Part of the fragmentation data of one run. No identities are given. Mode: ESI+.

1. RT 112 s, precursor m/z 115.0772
mass/charge | rel_int
115.077 | 1000
115.263 | 37

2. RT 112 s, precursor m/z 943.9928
mass/charge | rel_int
295.162 | 188
343.241 | 122
377.860 | 122
401.139 | 122
417.238 | 128
435.151 | 128
535.169 | 109
605.070 | 116
647.100 | 112
662.102 | 156
713.242 | 144
765.203 | 159
923.123 | 94
944.002 | 1000

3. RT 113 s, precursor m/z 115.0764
mass/charge | rel_int
97.068 | 192
109.964 | 67
115.077 | 1000

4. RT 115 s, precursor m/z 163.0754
mass/charge | rel_int
105.037 | 161
144.128 | 79
163.073 | 1000

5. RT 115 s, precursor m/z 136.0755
mass/charge | rel_int
91.024 | 40
91.057 | 219
92.063 | 45
98.094 | 9
136.077 | 1000

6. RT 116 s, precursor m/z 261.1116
mass/charge | rel_int
103.047 | 33
123.045 | 28
153.090 | 29
171.102 | 30
179.067 | 27
182.122 | 65
183.096 | 51
207.110 | 29
218.080 | 32
225.125 | 42
245.226 | 44
259.151 | 34
259.171 | 61
261.112 | 1000

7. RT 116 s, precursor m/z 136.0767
mass/charge | rel_int
91.054 | 364
136.077 | 1000

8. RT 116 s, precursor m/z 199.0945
mass/charge | rel_int
95.044 | 137
127.968 | 173
139.046 | 183
140.070 | 141
141.093 | 167
153.133 | 180
165.100 | 134
169.076 | 206
180.107 | 180
181.091 | 268
181.126 | 219
183.079 | 245
183.112 | 542
199.092 | 1000

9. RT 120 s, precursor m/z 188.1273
mass/charge | rel_int
88.033 | 342
93.065 | 316
95.087 | 263
99.083 | 605
112.112 | 963
115.039 | 195
115.111 | 484
130.101 | 295
137.099 | 284
142.067 | 216
151.073 | 247
154.119 | 547
170.055 | 511
172.130 | 1000

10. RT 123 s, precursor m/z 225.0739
mass/charge | rel_int
91.057 | 29
107.085 | 29
112.065 | 43
142.025 | 30
163.075 | 21
176.040 | 34
179.023 | 24
179.059 | 27
181.005 | 15
207.076 | 30
209.133 | 27
218.178 | 16
219.054 | 29
225.074 | 1000

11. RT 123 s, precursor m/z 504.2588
mass/charge | rel_int
91.058 | 22
130.125 | 42
172.095 | 31
172.136 | 145
181.021 | 22
190.087 | 42
190.145 | 1000
191.146 | 129
199.023 | 19
267.163 | 22
272.130 | 24
337.086 | 45
338.090 | 20
359.103 | 24

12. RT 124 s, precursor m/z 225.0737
mass/charge | rel_int
85.073 | 52
121.097 | 26
127.117 | 25
149.098 | 39
151.063 | 26
173.113 | 23
179.067 | 21
189.122 | 29
207.092 | 25
208.129 | 31
209.034 | 23
215.066 | 22
219.032 | 24
225.073 | 1000

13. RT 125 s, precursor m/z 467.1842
mass/charge | rel_int
183.016 | 487
190.151 | 441
260.090 | 671
267.118 | 1000
269.137 | 605
281.154 | 539
287.121 | 698
291.117 | 395
295.132 | 421
301.096 | 684
304.144 | 428
305.104 | 507
321.133 | 493
404.191 | 421

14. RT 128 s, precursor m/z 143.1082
mass/charge | rel_int
83.082 | 396
97.064 | 324
97.100 | 583
113.944 | 209
115.074 | 1000
116.105 | 220
125.044 | 258
125.065 | 264
127.068 | 231

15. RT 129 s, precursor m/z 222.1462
mass/charge | rel_int
131.061 | 62
151.107 | 61
161.077 | 48
163.065 | 45
171.031 | 82
172.137 | 59
173.079 | 64
181.048 | 80
185.131 | 63
186.052 | 76
188.943 | 58
195.060 | 52
213.067 | 49
222.150 | 1000

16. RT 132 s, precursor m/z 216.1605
mass/charge | rel_int
97.068 | 470
99.064 | 510
105.032 | 490
109.099 | 715
149.099 | 569
151.081 | 500
161.081 | 519
165.006 | 490
170.113 | 667
170.154 | 480
185.061 | 549
189.127 | 833
198.133 | 892
199.091 | 1000

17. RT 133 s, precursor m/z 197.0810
mass/charge | rel_int
99.039 | 29
105.023 | 28
109.104 | 26
123.003 | 26
125.058 | 211
135.083 | 33
151.038 | 218
151.077 | 43
152.046 | 30
157.063 | 41
163.080 | 53
179.067 | 204
181.087 | 97
197.078 | 1000

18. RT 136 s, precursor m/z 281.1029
mass/charge | rel_int
81.072 | 264
95.034 | 282
151.087 | 357
187.098 | 628
191.133 | 271
235.054 | 443
237.123 | 322
237.164 | 289
255.117 | 296
263.065 | 289
263.087 | 414
263.162 | 375
265.154 | 454
281.103 | 1000

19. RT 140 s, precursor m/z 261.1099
mass/charge | rel_int
120.082 | 72
146.048 | 99
184.135 | 179
185.139 | 75
198.155 | 93
214.141 | 56
215.138 | 56
218.129 | 73
226.144 | 83
242.178 | 87
243.111 | 54
243.204 | 62
244.159 | 85
261.108 | 1000

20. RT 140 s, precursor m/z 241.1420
mass/charge | rel_int
95.052 | 25
101.060 | 25
139.079 | 24
155.070 | 41
164.076 | 38
165.061 | 34
168.080 | 27
177.141 | 41
205.083 | 29
207.093 | 24
207.125 | 25
212.124 | 25
224.163 | 31
241.141 | 1000

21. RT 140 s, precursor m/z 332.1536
mass/charge | rel_int
105.031 | 129
142.048 | 98
146.043 | 93
149.026 | 208
149.061 | 1000
150.064 | 248
154.083 | 86
163.069 | 110
165.053 | 80
237.118 | 147
245.044 | 82
265.104 | 103
268.139 | 81
315.148 | 89

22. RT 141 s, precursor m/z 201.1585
mass/charge | rel_int
103.118 | 52
155.150 | 42
156.134 | 57
158.949 | 49
159.002 | 38
165.141 | 151
183.092 | 28
183.141 | 271
184.103 | 69
184.136 | 96
184.162 | 137
184.177 | 122
185.115 | 53
201.159 | 1000

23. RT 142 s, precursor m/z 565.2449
mass/charge | rel_int
133.053 | 40
183.118 | 33
211.068 | 40
251.080 | 141
251.127 | 1000
252.089 | 54
252.127 | 142
267.115 | 37
283.156 | 36
303.056 | 35
304.189 | 33
337.104 | 189
339.164 | 37
365.141 | 104

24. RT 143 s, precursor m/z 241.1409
mass/charge | rel_int
99.046 | 55
109.068 | 99
113.099 | 71
121.075 | 64
125.046 | 57
162.125 | 50
164.063 | 53
185.114 | 65
194.112 | 58
196.113 | 55
204.075 | 51
207.142 | 104
223.137 | 71
241.140 | 1000

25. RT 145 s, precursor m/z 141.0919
mass/charge | rel_int
95.089 | 236
96.091 | 307
113.087 | 364
123.081 | 1000
124.091 | 211

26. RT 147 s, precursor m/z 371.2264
mass/charge | rel_int
116.073 | 222
133.073 | 225
133.087 | 358
138.052 | 318
161.097 | 242
177.111 | 305
191.143 | 368
246.126 | 248
308.175 | 228
324.029 | 235
337.113 | 242
353.093 | 225
369.160 | 513
369.191 | 1000

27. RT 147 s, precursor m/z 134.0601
mass/charge | rel_int
106.068 | 100
134.058 | 1000

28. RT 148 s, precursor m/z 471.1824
mass/charge | rel_int
147.077 | 34
156.086 | 35
233.072 | 67
234.096 | 57
239.118 | 46
243.087 | 51
261.107 | 217
277.110 | 42
281.139 | 33
283.151 | 113
299.138 | 39
337.113 | 59
469.324 | 63
471.184 | 1000

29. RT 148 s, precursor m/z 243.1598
mass/charge | rel_int
99.044 | 571
109.035 | 289
143.112 | 293
144.109 | 289
167.113 | 377
179.140 | 341
187.107 | 308
198.152 | 282
207.142 | 1000
208.134 | 337
212.137 | 278
225.111 | 579
225.147 | 868
226.142 | 282

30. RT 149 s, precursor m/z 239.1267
mass/charge | rel_int
99.046 | 195
105.034 | 596
127.078 | 176
159.100 | 163
163.078 | 1000
177.090 | 166
187.113 | 147
195.127 | 241
205.122 | 280
213.108 | 156
219.073 | 173
221.083 | 153
223.117 | 241
239.125 | 795

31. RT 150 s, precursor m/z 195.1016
mass/charge | rel_int
103.043 | 133
107.004 | 149
120.083 | 247
133.094 | 87
135.078 | 151
148.002 | 73
151.114 | 165
159.084 | 325
166.087 | 169
167.112 | 181
176.034 | 64
176.075 | 96
178.068 | 80
195.098 | 1000

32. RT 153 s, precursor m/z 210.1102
mass/charge | rel_int
98.028 | 92
99.045 | 69
105.016 | 67
105.035 | 246
105.067 | 83
106.033 | 57
149.059 | 699
158.106 | 66
163.076 | 78
175.098 | 62
181.082 | 63
193.084 | 107
197.056 | 73
210.107 | 1000

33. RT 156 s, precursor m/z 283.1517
mass/charge | rel_int
125.103 | 48
126.103 | 65
135.109 | 77
137.092 | 44
189.090 | 40
205.123 | 70
246.128 | 52
247.130 | 72
265.145 | 176
265.256 | 86
267.129 | 78
281.097 | 64
281.137 | 231
283.150 | 1000

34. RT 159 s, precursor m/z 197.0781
mass/charge | rel_int
93.068 | 47
95.093 | 38
97.067 | 42
105.035 | 52
107.082 | 35
133.105 | 204
134.103 | 76
151.114 | 36
160.019 | 37
161.097 | 144
162.067 | 47
179.109 | 74
180.109 | 42
197.077 | 1000

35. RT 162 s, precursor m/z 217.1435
mass/charge | rel_int
97.105 | 157
107.088 | 134
111.043 | 241
113.093 | 163
157.080 | 166
163.074 | 125
168.135 | 142
170.159 | 119
173.073 | 119
173.098 | 189
198.174 | 142
201.143 | 160
202.103 | 145
217.142 | 1000

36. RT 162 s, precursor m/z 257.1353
mass/charge | rel_int
99.078 | 467
105.037 | 511
116.072 | 659
137.097 | 526
158.121 | 1000
165.095 | 511
197.006 | 459
199.100 | 437
199.124 | 452
223.098 | 400
233.024 | 467
233.044 | 556
239.130 | 726
251.044 | 504

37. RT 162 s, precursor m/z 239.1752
mass/charge | rel_int
105.035 | 188
163.077 | 490
163.105 | 88
164.086 | 126
165.092 | 83
167.092 | 116
195.107 | 91
205.109 | 91
221.141 | 148
223.095 | 81
223.137 | 110
233.066 | 131
235.089 | 90
239.173 | 1000

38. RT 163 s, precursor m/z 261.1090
mass/charge | rel_int
81.035 | 92
97.056 | 82
121.097 | 119
133.104 | 79
183.128 | 79
207.132 | 103
222.079 | 91
225.150 | 116
242.132 | 137
242.159 | 86
243.119 | 90
244.140 | 91
245.133 | 230
261.109 | 1000

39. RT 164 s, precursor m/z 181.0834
mass/charge | rel_int
85.097 | 39
93.054 | 25
101.061 | 26
105.070 | 21
123.038 | 28
135.123 | 23
145.106 | 29
159.062 | 41
163.097 | 28
164.105 | 29
165.086 | 38
181.083 | 1000

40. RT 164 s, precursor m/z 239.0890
mass/charge | rel_int
91.058 | 116
105.032 | 177
107.087 | 102
109.075 | 116
140.128 | 106
163.077 | 641
164.030 | 123
181.090 | 129
188.096 | 131
205.122 | 147
220.121 | 109
223.121 | 104
233.071 | 329
239.092 | 1000

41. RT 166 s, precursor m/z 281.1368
mass/charge | rel_int
97.069 | 27
99.024 | 25
99.042 | 29
123.042 | 40
152.110 | 28
165.086 | 42
165.160 | 31
209.119 | 28
225.112 | 49
263.133 | 42
263.161 | 26
279.123 | 40
279.211 | 29
281.136 | 1000

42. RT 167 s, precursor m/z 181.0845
mass/charge | rel_int
95.047 | 94
99.027 | 65
99.042 | 52
137.100 | 62
137.954 | 21
148.079 | 70
151.066 | 81
164.073 | 40
165.098 | 72
181.083 | 1000

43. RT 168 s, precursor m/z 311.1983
mass/charge | rel_int
121.107 | 40
181.084 | 41
191.107 | 42
193.128 | 195
211.130 | 78
218.061 | 41
266.209 | 46
293.173 | 156
294.140 | 51
295.140 | 45
295.202 | 42
309.141 | 77
309.182 | 159
311.196 | 1000

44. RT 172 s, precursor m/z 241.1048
mass/charge | rel_int
105.027 | 170
109.104 | 191
114.089 | 161
121.093 | 141
123.083 | 141
155.070 | 132
155.102 | 139
164.089 | 182
179.105 | 168
183.161 | 155
207.144 | 164
223.059 | 150
225.075 | 150
241.101 | 1000

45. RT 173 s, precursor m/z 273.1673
mass/charge | rel_int
107.080 | 55
114.091 | 57
125.061 | 65
137.083 | 59
169.120 | 51
195.104 | 54
205.147 | 55
211.129 | 51
239.114 | 64
249.106 | 54
256.118 | 88
259.075 | 51
263.083 | 53
273.168 | 1000

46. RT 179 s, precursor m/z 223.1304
mass/charge | rel_int
117.063 | 67
139.034 | 46
145.095 | 50
149.096 | 44
163.109 | 56
171.075 | 46
179.035 | 67
188.113 | 36
195.105 | 41
204.118 | 39
204.145 | 49
207.143 | 85
219.012 | 41
223.130 | 1000

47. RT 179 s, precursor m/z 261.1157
mass/charge | rel_int
97.101 | 89
105.035 | 15
107.084 | 22
125.096 | 145
171.102 | 103
189.063 | 29
189.113 | 579
209.151 | 47
227.069 | 26
227.127 | 845
227.162 | 69
242.140 | 19
243.120 | 29
245.139 | 1000

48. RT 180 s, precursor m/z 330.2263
mass/charge | rel_int
89.063 | 183
149.058 | 567
158.117 | 384
172.131 | 649
173.134 | 144
177.111 | 146
258.172 | 120
270.208 | 153
271.218 | 137
295.194 | 113
313.164 | 112
314.155 | 123
328.248 | 467
330.223 | 1000

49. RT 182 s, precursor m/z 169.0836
mass/charge | rel_int
91.057 | 181
95.082 | 96
105.070 | 105
107.084 | 105
109.060 | 85
109.106 | 64
113.063 | 85
125.101 | 141
133.091 | 87
150.058 | 100
151.073 | 89
151.110 | 105
169.082 | 1000

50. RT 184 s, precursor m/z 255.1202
mass/charge | rel_int
93.061 | 433
97.091 | 439
158.926 | 341
179.110 | 348
182.038 | 335
193.127 | 390
196.106 | 512
221.108 | 335
227.009 | 323
236.126 | 384
237.109 | 530
237.159 | 494
237.212 | 396
239.121 | 1000

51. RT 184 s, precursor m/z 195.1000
mass/charge | rel_int
95.080 | 422
107.108 | 87
107.125 | 106
109.069 | 249
119.068 | 205
123.112 | 168
125.054 | 429
137.064 | 323
165.048 | 280
168.095 | 1000
182.041 | 329

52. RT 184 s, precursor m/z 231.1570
mass/charge | rel_int
115.090 | 517
147.058 | 409
153.090 | 590
167.105 | 1000
177.091 | 436
189.109 | 483
190.109 | 376
197.105 | 396
197.123 | 382
212.124 | 678
215.128 | 624
216.123 | 416
229.122 | 470
231.157 | 906

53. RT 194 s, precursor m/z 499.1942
mass/charge | rel_int
151.042 | 171
185.083 | 133
233.075 | 363
265.157 | 115
285.137 | 165
286.114 | 107
291.085 | 102
291.116 | 135
291.140 | 143
291.165 | 168
337.102 | 101
497.237 | 215
497.286 | 367
499.194 | 1000

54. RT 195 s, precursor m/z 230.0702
mass/charge | rel_int
105.033 | 1000
145.012 | 108
149.061 | 385
150.065 | 381
160.992 | 261
197.011 | 322
207.052 | 106
212.074 | 164
212.099 | 346
214.986 | 91
215.022 | 541
216.018 | 130
225.054 | 92
230.071 | 425

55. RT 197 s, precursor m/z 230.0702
mass/charge | rel_int
105.035 | 1000
106.038 | 228
145.009 | 194
150.036 | 146
150.062 | 358
160.995 | 143
163.092 | 118
178.990 | 185
181.028 | 284
197.009 | 417
212.101 | 346
214.995 | 152
215.025 | 883
230.072 | 760

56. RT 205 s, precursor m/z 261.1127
mass/charge | rel_int
91.058 | 629
97.096 | 603
112.079 | 569
120.080 | 638
121.111 | 552
137.065 | 655
142.123 | 543
158.127 | 750
175.040 | 552
185.118 | 586
209.121 | 810
223.158 | 586
227.159 | 621
243.156 | 1000

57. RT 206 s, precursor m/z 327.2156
mass/charge | rel_int
109.100 | 444
125.062 | 403
137.099 | 452
184.165 | 415
185.118 | 419
233.147 | 379
273.195 | 492
291.203 | 597
307.194 | 839
309.197 | 1000
310.219 | 456
311.220 | 371
325.130 | 568
325.192 | 452

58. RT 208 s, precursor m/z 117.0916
mass/charge | rel_int
89.062 | 69
117.090 | 1000

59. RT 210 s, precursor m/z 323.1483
mass/charge | rel_int
120.080 | 199
192.144 | 139
193.122 | 182
207.087 | 157
289.191 | 204
299.075 | 149
305.225 | 194
306.141 | 224
306.192 | 403
317.097 | 177
321.105 | 154
321.134 | 216
321.158 | 440
323.148 | 1000

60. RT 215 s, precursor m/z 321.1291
mass/charge | rel_int
128.094 | 63
161.069 | 62
189.111 | 80
205.088 | 77
252.074 | 61
265.060 | 62
277.125 | 89
302.144 | 96
305.176 | 134
306.199 | 65
306.223 | 66
313.171 | 63
319.153 | 87
321.132 | 1000

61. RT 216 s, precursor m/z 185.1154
mass/charge | rel_int
99.046 | 89
115.076 | 84
121.063 | 70
123.118 | 85
140.120 | 64
149.076 | 96
149.099 | 172
153.076 | 27
166.082 | 49
167.103 | 314
185.115 | 1000

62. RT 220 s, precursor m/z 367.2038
mass/charge | rel_int
123.043 | 47
165.128 | 47
236.219 | 39
256.182 | 39
273.163 | 42
285.176 | 49
349.201 | 83
349.225 | 60
360.193 | 42
365.025 | 46
365.077 | 112
365.137 | 1000
365.196 | 423
367.199 | 378

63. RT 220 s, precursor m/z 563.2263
mass/charge | rel_int
249.108 | 236
250.117 | 18
251.125 | 16
335.145 | 29
335.186 | 46
336.181 | 17
337.103 | 1000
337.181 | 51
337.202 | 44
338.108 | 200
339.103 | 27
339.181 | 21
365.147 | 29
560.321 | 15

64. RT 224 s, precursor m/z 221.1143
mass/charge | rel_int
96.035 | 819
109.033 | 736
135.074 | 361
145.098 | 514
160.993 | 653
162.071 | 417
163.076 | 1000
167.103 | 847
176.082 | 458
191.094 | 847
204.143 | 694

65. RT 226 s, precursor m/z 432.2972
mass/charge | rel_int
146.084 | 461
195.061 | 182
215.132 | 261
216.097 | 167
216.128 | 188
224.121 | 205
233.080 | 501
246.170 | 339
287.150 | 188
311.223 | 174
414.241 | 387
430.216 | 174
430.279 | 759
432.296 | 1000

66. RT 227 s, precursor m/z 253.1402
mass/charge | rel_int
107.082 | 52
121.101 | 58
123.085 | 49
145.098 | 49
151.073 | 49
152.115 | 62
191.138 | 60
192.117 | 52
193.089 | 45
214.776 | 49
225.049 | 45
235.184 | 49
251.142 | 60
253.141 | 1000

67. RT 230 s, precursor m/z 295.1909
mass/charge | rel_int
163.112 | 129
165.094 | 135
183.138 | 208
191.098 | 115
197.114 | 125
209.115 | 1000
210.123 | 144
275.192 | 234
277.139 | 151
277.215 | 580
289.112 | 141
293.153 | 222
293.179 | 265
293.212 | 254

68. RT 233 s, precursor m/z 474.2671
mass/charge | rel_int
172.132 | 183
225.113 | 148
233.080 | 189
239.127 | 161
251.127 | 159
261.114 | 225
267.158 | 154
269.101 | 169
275.205 | 152
302.161 | 184
456.290 | 170
472.270 | 257
472.291 | 253
474.271 | 1000

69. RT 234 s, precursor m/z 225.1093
mass/charge | rel_int
96.091 | 513
107.084 | 480
119.071 | 355
125.085 | 342
147.120 | 369
161.082 | 362
189.091 | 1000
189.148 | 408
191.141 | 382
192.072 | 526
195.130 | 487
207.099 | 559
209.091 | 401
217.070 | 349

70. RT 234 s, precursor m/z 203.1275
mass/charge | rel_int
88.018 | 209
97.104 | 515
98.132 | 119
127.070 | 217
130.055 | 351
135.078 | 448
139.116 | 313
162.103 | 373
163.071 | 388
184.092 | 463
184.137 | 761
186.107 | 381
203.131 | 1000

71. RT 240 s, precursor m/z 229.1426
mass/charge | rel_int
95.084 | 40
99.049 | 36
103.042 | 46
105.033 | 34
109.103 | 182
119.083 | 37
125.095 | 50
126.094 | 41
173.118 | 177
184.171 | 60
207.031 | 35
210.121 | 41
211.104 | 37
229.141 | 1000

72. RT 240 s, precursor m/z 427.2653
mass/charge | rel_int
100.070 | 39
181.112 | 56
249.116 | 43
251.083 | 38
283.128 | 37
293.210 | 47
295.219 | 40
365.190 | 37
385.231 | 38
409.263 | 63
410.315 | 60
425.252 | 399
425.297 | 67
427.263 | 1000

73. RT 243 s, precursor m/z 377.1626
mass/charge | rel_int
113.039 | 666
173.117 | 875
179.008 | 599
223.103 | 630
249.101 | 541
258.098 | 656
261.180 | 541
277.217 | 771
313.095 | 906
359.185 | 536
375.186 | 875
375.226 | 849
375.308 | 1000
377.160 | 541

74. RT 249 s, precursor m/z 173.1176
mass/charge | rel_int
101.017 | 40
109.060 | 41
109.099 | 583
110.082 | 44
110.099 | 144
113.094 | 48
120.082 | 16
155.101 | 221
155.130 | 24
173.114 | 1000

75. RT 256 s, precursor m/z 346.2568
mass/charge | rel_int
106.040 | 328
141.130 | 372
163.076 | 429
163.110 | 360
164.078 | 546
172.092 | 356
173.110 | 596
188.127 | 1000
197.117 | 331
310.201 | 325
311.209 | 420
326.206 | 394
329.232 | 555
344.275 | 479

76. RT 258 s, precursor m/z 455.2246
mass/charge | rel_int
120.081 | 33
129.078 | 40
175.113 | 36
233.077 | 34
245.142 | 39
267.113 | 40
293.200 | 29
315.165 | 38
437.205 | 34
437.257 | 32
453.180 | 30
453.252 | 161
453.293 | 153
455.225 | 1000

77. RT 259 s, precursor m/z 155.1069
mass/charge | rel_int
74.897 | 94
91.043 | 144
95.053 | 105
99.087 | 126
108.994 | 78
109.071 | 150
109.101 | 1000
110.089 | 150
114.054 | 139
119.090 | 170
120.089 | 126
137.090 | 96
138.100 | 122
155.110 | 575

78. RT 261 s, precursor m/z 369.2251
mass/charge | rel_int
165.125 | 55
209.118 | 174
210.118 | 71
227.133 | 46
236.130 | 122
272.145 | 46
277.217 | 91
281.135 | 105
293.130 | 54
335.246 | 47
351.257 | 64
353.265 | 51
367.210 | 521
369.222 | 1000

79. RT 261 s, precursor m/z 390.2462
mass/charge | rel_int
112.042 | 151
118.041 | 330
125.103 | 151
130.050 | 165
171.093 | 185
173.119 | 314
174.123 | 151
189.111 | 769
311.207 | 137
311.225 | 148
370.222 | 129
371.213 | 276
388.259 | 152
390.250 | 1000

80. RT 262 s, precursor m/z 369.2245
mass/charge | rel_int
187.111 | 43
209.087 | 46
209.114 | 68
277.216 | 132
281.138 | 252
282.134 | 70
323.177 | 51
333.197 | 48
351.201 | 56
351.251 | 167
353.252 | 97
353.275 | 87
367.206 | 562
369.221 | 1000

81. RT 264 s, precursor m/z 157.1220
mass/charge | rel_int
83.037 | 288
94.072 | 102
95.084 | 172
97.068 | 343
97.091 | 148
98.106 | 151
100.027 | 203
110.096 | 169
113.097 | 401
139.079 | 142
139.119 | 145
157.119 | 1000

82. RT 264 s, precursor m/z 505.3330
mass/charge | rel_int
138.068 | 37
156.112 | 37
210.149 | 40
261.104 | 54
264.171 | 42
267.144 | 40
365.173 | 44
486.344 | 41
488.267 | 46
489.285 | 44
503.199 | 42
503.256 | 167
503.325 | 83
505.334 | 1000

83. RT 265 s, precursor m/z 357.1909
mass/charge | rel_int
97.103 | 347
140.107 | 362
163.061 | 356
163.115 | 341
168.093 | 923
171.107 | 512
181.126 | 344
189.112 | 1000
212.141 | 344
337.197 | 847
338.196 | 853
355.207 | 607
355.236 | 439
355.274 | 393

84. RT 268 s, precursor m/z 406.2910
mass/charge | rel_int
149.061 | 48
181.091 | 39
246.228 | 59
274.214 | 199
275.215 | 40
276.196 | 42
292.229 | 49
315.196 | 47
387.176 | 42
387.208 | 41
387.239 | 131
388.288 | 218
404.267 | 62
406.294 | 1000

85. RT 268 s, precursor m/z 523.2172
mass/charge | rel_int
159.074 | 60
194.148 | 61
201.128 | 142
293.204 | 107
343.155 | 69
403.155 | 66
403.186 | 87
404.174 | 70
463.189 | 227
464.197 | 53
520.324 | 92
521.272 | 198
521.344 | 199
523.214 | 1000

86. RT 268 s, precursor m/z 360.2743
mass/charge | rel_int
105.034 | 618
109.104 | 437
123.122 | 292
125.101 | 305
149.061 | 710
158.155 | 307
163.071 | 863
173.122 | 318
189.115 | 468
198.188 | 1000
295.228 | 346
343.219 | 499
358.221 | 351
358.293 | 339

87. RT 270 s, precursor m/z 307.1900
mass/charge | rel_int
106.063 | 444
153.097 | 372
177.092 | 475
177.124 | 431
189.126 | 439
192.106 | 408
193.120 | 359
271.152 | 421
273.179 | 489
288.165 | 471
289.126 | 489
291.140 | 565
291.195 | 1000
305.173 | 708

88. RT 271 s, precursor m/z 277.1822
mass/charge | rel_int
95.083 | 303
107.088 | 319
108.076 | 303
161.945 | 311
162.066 | 366
177.120 | 307
190.132 | 361
241.157 | 361
249.185 | 441
259.165 | 1000
259.200 | 336
261.196 | 303
275.126 | 575
275.197 | 307

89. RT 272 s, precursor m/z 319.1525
mass/charge | rel_int
138.080 | 28
151.068 | 34
187.151 | 29
194.004 | 28
197.116 | 150
210.162 | 29
216.097 | 27
221.141 | 33
267.135 | 26
282.181 | 28
285.202 | 32
303.109 | 26
317.168 | 32
319.150 | 1000

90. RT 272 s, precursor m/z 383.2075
mass/charge | rel_int
121.106 | 101
133.067 | 76
175.090 | 76
247.089 | 83
291.180 | 93
295.208 | 75
347.198 | 92
363.219 | 96
363.253 | 130
365.186 | 102
366.213 | 79
381.116 | 78
381.214 | 694
383.205 | 1000

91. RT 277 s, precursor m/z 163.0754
mass/charge | rel_int
104.941 | 49
105.032 | 370
107.062 | 51
121.026 | 65
163.078 | 1000

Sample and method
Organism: Homo sapiens
Instrument: maXis
This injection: extract: 80% methanol; method: reverse phase C18, positive ESI, maXis II; clinical group: deceased; treatment: decomposition of donor body outdoors; material: skin swab
Data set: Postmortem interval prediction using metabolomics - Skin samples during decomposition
